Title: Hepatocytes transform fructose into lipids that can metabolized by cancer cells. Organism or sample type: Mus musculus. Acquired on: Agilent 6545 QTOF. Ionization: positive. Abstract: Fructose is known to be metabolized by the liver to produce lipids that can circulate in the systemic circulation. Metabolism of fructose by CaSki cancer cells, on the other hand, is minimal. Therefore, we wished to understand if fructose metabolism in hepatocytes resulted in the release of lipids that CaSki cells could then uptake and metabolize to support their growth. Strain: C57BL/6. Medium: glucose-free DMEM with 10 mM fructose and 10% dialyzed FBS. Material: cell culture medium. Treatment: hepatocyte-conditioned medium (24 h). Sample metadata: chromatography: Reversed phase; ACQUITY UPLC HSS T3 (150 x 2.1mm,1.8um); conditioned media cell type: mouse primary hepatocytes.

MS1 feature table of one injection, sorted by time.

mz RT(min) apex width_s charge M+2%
634.5 13.48 2.8e2 6 - -
814.8 13.49 3.1e2 11 - -
682.8 13.50 5.2e2 207 - -
836.8 13.50 3.1e2 5 - -
704.5 13.51 3.1e2 7 - -
224.9 13.53 5.7e2 119 - -
716.4 13.53 3.9e2 19 - -
792.7 13.53 2.7e2 3 - -
412.9 13.53 2.7e2 4 - -
236.9 13.54 2.9e2 2 - -
374.9 13.55 3.2e2 8 - -
792.8 13.55 3.1e2 3 - -
507.4 13.56 5.3e2 23 - -
660.5 13.56 4.0e2 29 - -
892.5 13.58 3.0e2 14 - -
434.8 13.61 3.9e2 14 - -
704.5 13.61 3.0e2 10 - -
236.9 13.63 3.2e2 4 - -
836.8 13.64 3.2e2 5 - -
716.4 13.70 4.0e2 5 - -
660.5 13.71 3.2e2 18 - -
163.0 13.72 2.4e2 5 - -
708.6 13.74 4.5e2 15 - -
572.4 13.74 4.4e2 72 - -
456.8 13.78 4.7e2 27 - -
892.5 13.78 3.1e2 3 - -
820.5 13.85 2.5e2 4 - -
352.4 13.87 3.9e2 4 - -
434.8 13.87 2.7e2 4 - -
892.5 13.88 3.9e2 28 - -
704.5 13.90 3.5e2 9 - -
936.6 13.90 3.4e2 4 - -
214.9 13.92 3.0e2 3 - -
616.5 13.93 3.9e2 22 - -
214.9 14.01 4.3e2 2 - -
760.5 14.04 5.5e2 101 - -
804.5 14.09 5.4e2 74 - -
660.5 14.10 3.0e2 2 - -
484.8 14.11 2.6e2 5 - -
236.9 14.12 3.0e2 6 - -
441.3 14.13 4.0e2 4 - -
842.6 14.18 5.0e2 4 1 -
456.8 14.19 3.3e2 10 - -
744.5 14.24 2.4e2 5 - -
660.5 14.28 3.9e2 9 - -
322.9 14.29 2.7e2 4 - -
236.9 14.31 3.3e2 4 - -
440.4 14.35 2.5e2 6 - -
704.5 14.36 3.2e2 4 - -
716.4 14.39 4.1e2 16 - -
484.8 14.40 2.8e2 6 - -
616.5 14.42 4.6e2 51 - -
456.8 14.46 4.7e2 9 - -
704.5 14.47 2.7e2 7 - -
440.4 14.53 3.3e2 6 - -
824.6 14.55 3.9e2 17 - -
660.8 14.58 5.1e2 31 - -
892.5 14.64 3.6e2 18 - -
776.2 14.65 4.8e2 4 1 -
803.2 14.66 4.1e2 4 - -
456.8 14.67 2.9e2 10 - -
606.5 14.68 4.6e2 4 - -
716.4 14.70 3.5e2 17 - -
447.3 14.70 2.4e2 4 - -
519.4 14.70 4.7e2 5 - -
541.4 14.70 3.7e2 4 - -
700.4 14.75 2.6e2 5 - -
378.3 14.78 3.2e2 4 - -
469.3 14.80 4.3e2 14 - -
727.7 14.80 4.4e2 3 - -
621.6 14.81 4.2e2 5 - -
389.4 14.82 3.3e2 3 - -
534.5 14.83 4.9e2 9 - -
447.3 14.84 3.6e2 8 - -
780.6 14.86 5.0e2 20 - -
704.5 14.89 3.4e2 5 - -
892.5 14.89 3.3e2 8 - -
528.4 14.93 4.8e2 121 - -
284.3 14.94 4.0e2 29 - -
660.8 14.94 3.0e2 7 - -
848.5 14.94 4.6e2 162 - -
711.5 14.94 3.9e2 4 - -
697.5 14.95 5.6e2 5 - -
691.4 14.95 5.2e2 5 - -
660.5 14.95 4.2e2 24 - -
754.6 14.95 3.9e2 3 - -
322.9 14.97 2.8e2 3 - -
286.9 14.98 5.1e2 238 - -
675.4 14.98 4.7e2 3 - -
449.4 15.10 3.4e2 12 - -
616.8 15.11 3.2e2 6 - -
660.8 15.11 2.8e2 3 - -
736.6 15.14 4.4e2 13 - -
892.5 15.16 3.3e2 2 - -
440.4 15.18 3.7e2 6 - -
748.5 15.21 2.7e2 3 - -
660.8 15.21 2.6e2 5 - -
716.4 15.22 3.8e2 25 - -
440.4 15.28 3.0e2 6 - -
660.5 15.31 3.4e2 6 - -
682.8 15.33 2.8e2 5 - -
704.5 15.36 4.6e2 5 - -
319.3 15.36 4.4e2 3 - -
484.4 15.43 2.8e2 5 - -
422.4 15.44 3.7e2 3 - -
284.3 15.48 3.7e2 12 - -
486.4 15.50 3.4e2 4 - -
936.6 15.50 3.3e2 2 - -
551.5 15.51 4.1e2 4 - -
542.4 15.51 3.5e2 6 - -
304.3 15.52 3.4e2 2 - -
716.4 15.52 3.1e2 13 - -
464.4 15.53 4.1e2 4 - -
528.4 15.53 3.4e2 9 - -
892.5 15.57 3.4e2 3 - -
484.4 15.59 3.6e2 7 - -
304.3 15.62 3.3e2 3 - -
236.9 15.76 2.6e2 4 - -
760.5 15.77 4.7e2 200 - -
396.9 15.77 3.3e2 8 - -
304.3 15.77 3.2e2 8 - -
908.6 15.77 2.9e2 3 - -
440.4 15.82 4.0e2 4 - -
716.4 15.82 3.2e2 7 - -
528.4 15.83 4.1e2 22 - -
484.4 15.85 3.0e2 7 - -
396.9 15.88 3.9e2 9 - -
704.5 15.88 3.5e2 12 - -
850.3 15.92 3.2e2 4 - -
852.7 15.96 3.9e2 11 - -
936.6 15.98 2.7e2 9 - -
804.5 16.01 5.4e2 233 - -
484.4 16.01 5.0e2 27 - -
572.4 16.01 4.4e2 108 - -
616.5 16.02 5.0e2 110 - -
704.5 16.02 3.0e2 4 - -
284.3 16.06 4.2e2 23 - -
304.3 16.07 3.1e2 8 - -
672.4 16.12 2.5e2 2 - -
704.5 16.16 3.7e2 9 - -
808.7 16.19 5.3e2 11 - -
936.6 16.19 2.6e2 3 - -
288.9 16.20 3.2e2 4 - -
892.5 16.23 4.1e2 45 - -
224.9 16.25 5.7e2 11 - -
304.3 16.29 3.4e2 5 - -
748.5 16.33 3.2e2 3 - -
716.4 16.35 3.9e2 14 - -
288.9 16.37 3.3e2 6 - -
848.5 16.39 4.4e2 65 - -
704.5 16.40 4.1e2 20 - -
748.5 16.40 2.5e2 5 - -
660.5 16.43 3.5e2 3 - -
304.3 16.43 2.7e2 4 - -
484.4 16.44 4.4e2 19 - -
288.9 16.45 3.5e2 6 - -
332.3 16.50 3.7e2 4 - -
936.6 16.50 3.0e2 6 - -
764.6 16.55 5.1e2 7 - -
700.5 16.56 2.6e2 2 - -
716.4 16.59 3.1e2 7 - -
677.6 16.62 4.7e2 14 - -
515.4 16.62 3.6e2 4 - -
487.4 16.62 3.1e2 3 - -
936.6 16.62 2.4e2 4 - -
288.9 16.63 3.7e2 4 - -
224.9 16.65 3.9e2 3 - -
638.6 16.66 2.9e2 5 - -
418.9 16.69 3.7e2 21 - -
892.5 16.69 2.7e2 4 - -
668.6 16.74 3.5e2 5 - -
358.3 16.74 4.3e2 6 - -
288.9 16.83 4.4e2 29 - -
748.5 16.85 2.7e2 7 - -
286.9 16.88 3.8e2 30 - -
304.3 16.89 3.5e2 8 - -
164.9 16.93 2.9e2 4 - -
744.5 16.96 2.5e2 3 - -
892.5 16.98 4.3e2 41 - -
486.4 17.03 5.2e2 3 - -
484.4 17.03 4.1e2 17 - -
936.6 17.03 2.9e2 3 - -
651.6 17.03 4.3e2 9 - -
686.6 17.04 5.0e2 5 - -
528.4 17.04 4.9e2 91 - -
746.6 17.04 3.3e2 5 - -
228.2 17.05 2.9e2 3 - -
672.4 17.05 2.6e2 3 - -
1199.8 17.06 5.7e2 5 1 -
156.1 17.07 4.6e2 7 - -
170.2 17.07 3.5e2 5 - -
198.2 17.08 4.6e2 7 - -
751.5 17.08 4.1e2 8 - -
247.2 17.08 4.3e2 2 - -
228.2 17.08 3.0e2 3 - -
391.3 17.09 5.1e2 7 - -
566.6 17.09 4.7e2 5 - -
648.6 17.09 3.7e2 3 - -
590.5 17.09 3.1e2 5 - -
660.5 17.10 4.6e2 69 - -
383.3 17.10 4.5e2 3 - -
310.3 17.10 2.5e2 4 - -
440.9 17.11 3.9e2 2 - -
427.4 17.11 3.1e2 6 - -
772.6 17.12 5.5e2 11 - -
212.2 17.12 3.2e2 3 - -
484.4 17.14 4.8e2 2 - -
778.6 17.14 3.7e2 8 - -
515.4 17.17 2.5e2 3 - -
848.5 17.18 4.5e2 131 - -
478.4 17.18 2.6e2 4 - -
440.4 17.19 3.4e2 16 - -
634.5 17.22 4.8e2 4 - -
616.5 17.23 5.2e2 42 - -
547.4 17.23 3.0e2 4 - -
672.4 17.24 3.8e2 10 - -
346.3 17.25 4.5e2 6 - -
708.5 17.27 5.2e2 5 - -
665.6 17.27 4.2e2 14 - -
704.5 17.27 3.6e2 18 - -
288.9 17.27 3.8e2 14 - -
651.6 17.28 3.2e2 4 - -
748.5 17.28 3.0e2 6 - -
650.6 17.31 5.0e2 5 - -
631.5 17.32 4.5e2 4 - -
497.4 17.32 4.0e2 5 - -
562.5 17.33 4.9e2 3 - -
284.3 17.33 3.5e2 6 - -
440.4 17.35 3.4e2 6 - -
462.8 17.36 3.5e2 4 - -
687.6 17.38 4.3e2 4 - -
836.7 17.39 2.8e2 3 - -
760.6 17.41 5.7e2 11 - -
673.5 17.42 5.4e2 7 - -
672.4 17.43 3.2e2 6 - -
836.7 17.45 3.1e2 3 - -
484.4 17.46 3.7e2 23 - -
936.6 17.46 3.1e2 10 - -
810.6 17.48 4.0e2 8 - -
286.9 17.55 3.1e2 6 - -
217.0 17.58 2.5e2 6 - -
202.9 17.61 4.2e2 8 - -
492.4 17.61 4.6e2 5 - -
704.5 17.62 3.9e2 12 - -
716.4 17.64 3.2e2 6 - -
284.3 17.66 3.2e2 5 - -
217.0 17.70 3.6e2 2 - -
672.4 17.79 3.0e2 6 - -
820.5 17.83 2.3e2 2 - -
440.4 17.84 3.9e2 7 - -
284.3 17.84 3.5e2 8 - -
704.5 17.84 3.1e2 5 - -
748.5 17.85 4.0e2 13 - -
892.5 17.86 3.6e2 24 - -
286.9 17.92 3.2e2 5 - -
484.4 17.95 4.2e2 21 - -
660.5 17.99 5.6e2 15 - -
361.4 18.00 3.7e2 3 - -
616.5 18.02 4.5e2 29 - -
651.6 18.06 5.1e2 6 - -
761.6 18.11 5.2e2 6 - -
284.3 18.18 3.5e2 3 - -
704.5 18.20 4.2e2 22 - -
484.4 18.20 3.5e2 12 - -
304.3 18.21 3.7e2 12 - -
537.5 18.24 4.8e2 2 - -
199.0 18.24 3.4e2 5 - -
561.5 18.34 3.7e2 9 - -
216.9 18.39 3.4e2 8 - -
284.3 18.44 3.1e2 7 - -
528.4 18.47 4.9e2 69 - -
484.4 18.48 3.1e2 10 - -
515.4 18.53 5.7e2 9 - -
936.6 18.55 2.7e2 4 - -
530.5 18.57 4.9e2 4 - -
788.6 18.58 4.2e2 5 - -
704.5 18.58 3.5e2 8 - -
716.4 18.60 5.3e2 47 - -
788.6 18.61 3.1e2 2 - -
501.4 18.61 2.7e2 4 - -
760.5 18.64 4.3e2 38 - -
537.5 18.65 5.6e2 11 - -
374.4 18.67 4.6e2 9 - -
892.5 18.68 3.4e2 8 - -
484.4 18.70 4.4e2 41 - -
288.9 18.72 5.2e2 80 - -
804.5 18.75 4.1e2 30 - -
580.4 18.77 3.9e2 4 - -
748.5 18.77 3.0e2 6 - -
704.5 18.83 2.9e2 7 - -
770.4 18.83 5.4e2 5 - -
607.4 18.84 4.9e2 5 - -
792.6 18.84 3.5e2 5 - -
1325.9 18.84 3.1e2 2 - -
754.5 18.85 5.6e2 6 - -
610.2 18.95 3.9e2 4 - -
748.5 18.96 3.4e2 3 - -
216.9 18.97 3.9e2 7 - -
709.6 19.02 3.0e2 4 - -
159.0 19.05 4.8e2 26 - -
559.5 19.05 2.6e2 5 - -
714.6 19.14 4.2e2 6 - -
177.0 19.14 4.0e2 8 - -
804.5 19.15 4.5e2 94 - -
284.3 19.20 2.8e2 6 - -
766.6 19.22 5.5e2 2 - -
701.4 19.23 3.6e2 6 - -
216.9 19.24 4.7e2 23 - -
674.6 19.28 4.9e2 5 - -
766.6 19.28 4.1e2 2 - -
564.4 19.28 3.6e2 3 - -
680.5 19.28 3.0e2 9 - -
779.8 19.29 3.4e2 3 - -
716.4 19.30 3.5e2 9 - -
788.5 19.31 3.5e2 4 - -
766.6 19.32 3.7e2 2 - -
722.5 19.32 3.3e2 5 - -
760.5 19.36 4.6e2 51 - -
388.4 19.39 3.9e2 4 - -
159.0 19.49 3.2e2 5 - -
848.5 19.50 5.4e2 15 - -
766.6 19.51 3.5e2 3 - -
609.6 19.51 2.7e2 4 - -
748.5 19.53 3.3e2 17 - -
177.0 19.60 3.6e2 4 - -
892.5 19.60 3.5e2 26 - -
304.3 19.63 3.0e2 9 - -
159.0 19.75 3.7e2 18 - -
936.6 19.75 2.5e2 4 - -
716.4 19.76 3.6e2 25 - -
704.5 19.80 3.9e2 53 - -
596.5 19.86 4.2e2 4 - -
892.5 19.87 3.5e2 12 - -
529.5 19.87 2.8e2 3 - -
686.2 19.88 3.4e2 3 - -
620.6 19.89 4.1e2 3 - -
216.9 19.91 5.7e2 85 - -
766.6 19.94 2.8e2 2 - -
748.5 19.98 3.7e2 10 - -
664.5 19.98 3.4e2 4 - -
159.0 19.99 3.4e2 9 - -
150.1 20.01 5.0e2 6 - -
220.2 20.01 3.5e2 4 - -
440.4 20.02 3.0e2 7 - -
164.9 20.03 2.9e2 2 - -
288.9 20.04 5.5e2 63 - -
369.4 20.07 3.6e2 3 - -
563.4 20.10 4.5e2 4 - -
748.5 20.18 3.1e2 2 - -
220.9 20.24 5.2e2 82 - -
936.6 20.24 3.2e2 4 - -
440.4 20.28 4.1e2 13 - -
716.4 20.36 3.5e2 4 - -
672.4 20.36 3.2e2 5 - -
685.4 20.38 3.2e2 3 - -
304.3 20.39 3.1e2 9 - -
159.0 20.42 3.2e2 3 - -
792.6 20.43 2.8e2 8 - -
936.6 20.43 3.3e2 7 - -
413.3 20.44 3.7e2 5 - -
748.5 20.44 3.6e2 3 - -
892.5 20.46 3.8e2 32 - -
722.5 20.47 2.8e2 3 - -
716.4 20.48 2.9e2 7 - -
663.5 20.51 3.5e2 9 - -
484.4 20.57 5.7e2 103 - -
666.6 20.57 3.6e2 2 - -
687.5 20.58 3.9e2 4 - -
440.4 20.59 2.7e2 3 - -
748.5 20.61 3.3e2 13 - -
704.5 20.62 3.7e2 47 - -
614.6 20.65 3.5e2 4 - -
792.6 20.65 3.3e2 7 - -
802.6 20.68 4.3e2 4 - -
243.9 20.71 3.0e2 3 - -
752.6 20.73 3.2e2 5 - -
716.4 20.75 3.3e2 3 - -
304.3 20.78 3.0e2 4 - -
670.6 20.83 3.5e2 3 - -
644.6 20.84 4.7e2 4 - -
698.6 20.87 3.3e2 3 - -
716.4 20.88 3.6e2 11 - -
936.6 20.90 2.7e2 6 - -
892.5 20.91 4.3e2 29 - -
242.9 20.91 3.7e2 10 - -
304.3 20.95 3.2e2 3 - -
748.5 20.95 2.8e2 4 - -
703.6 20.97 5.3e2 13 - -
624.6 20.97 4.9e2 9 - -
597.5 20.97 4.0e2 5 - -
576.5 20.98 4.6e2 4 - -
704.5 21.00 4.3e2 35 - -
242.9 21.00 3.7e2 5 - -
663.5 21.00 3.2e2 17 - -
752.6 21.00 2.7e2 9 - -
716.4 21.06 3.7e2 11 - -
936.6 21.10 2.7e2 4 - -
820.6 21.11 2.8e2 7 - -
722.5 21.12 5.1e2 18 - -
744.5 21.14 3.7e2 17 - -
